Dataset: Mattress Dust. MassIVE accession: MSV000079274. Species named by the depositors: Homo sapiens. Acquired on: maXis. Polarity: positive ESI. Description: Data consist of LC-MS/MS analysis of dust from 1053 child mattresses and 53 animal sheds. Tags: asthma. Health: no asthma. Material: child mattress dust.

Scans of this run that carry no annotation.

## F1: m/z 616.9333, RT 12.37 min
#M/Z	norm. int.
233.1894	13.1
283.2642	100.0
284.2662	28.5
285.2672	6.6
407.2029	6.4
495.2531	7.4

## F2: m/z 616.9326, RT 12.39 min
#M/Z	norm. int.
109.1021	6.9
233.1911	11.2
283.2640	100.0
284.2671	23.1
285.2756	5.1
333.1883	5.2
363.1810	5.6
377.2173	5.6

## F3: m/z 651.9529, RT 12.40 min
#M/Z	norm. int.
135.1157	7.7
227.2001	11.2
233.1927	5.6
297.2784	6.1
309.2796	100.0
310.2815	26.7
311.2853	5.8

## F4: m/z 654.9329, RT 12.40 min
#M/Z	norm. int.
227.2026	14.0
255.2320	4.9
309.2777	30.6
310.2847	8.9
311.2858	4.2
437.2349	4.2
654.9304	100.0

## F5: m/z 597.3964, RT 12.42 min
#M/Z	norm. int.
283.2645	29.8
284.2683	7.6
597.3961	100.0

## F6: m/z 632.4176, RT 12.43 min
#M/Z	norm. int.
283.2632	12.0
309.2792	33.7
310.2831	14.5
632.4168	100.0

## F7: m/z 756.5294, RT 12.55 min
#M/Z	norm. int.
115.1122	4.6
173.1524	7.6
185.1330	6.2
311.2166	3.8
756.5286	100.0

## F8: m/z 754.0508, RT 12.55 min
#M/Z	norm. int.
115.1143	37.6
173.1528	100.0

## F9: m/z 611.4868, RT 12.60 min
#M/Z	norm. int.
282.2799	5.2
283.2641	12.2
284.2669	3.8
611.4861	100.0

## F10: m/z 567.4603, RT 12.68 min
#M/Z	norm. int.
567.4608	100.0

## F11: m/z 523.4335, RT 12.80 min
#M/Z	norm. int.
522.5970	11.4
523.4337	100.0
523.6017	4.8

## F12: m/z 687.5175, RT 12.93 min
#M/Z	norm. int.
283.2650	5.0
687.5192	100.0
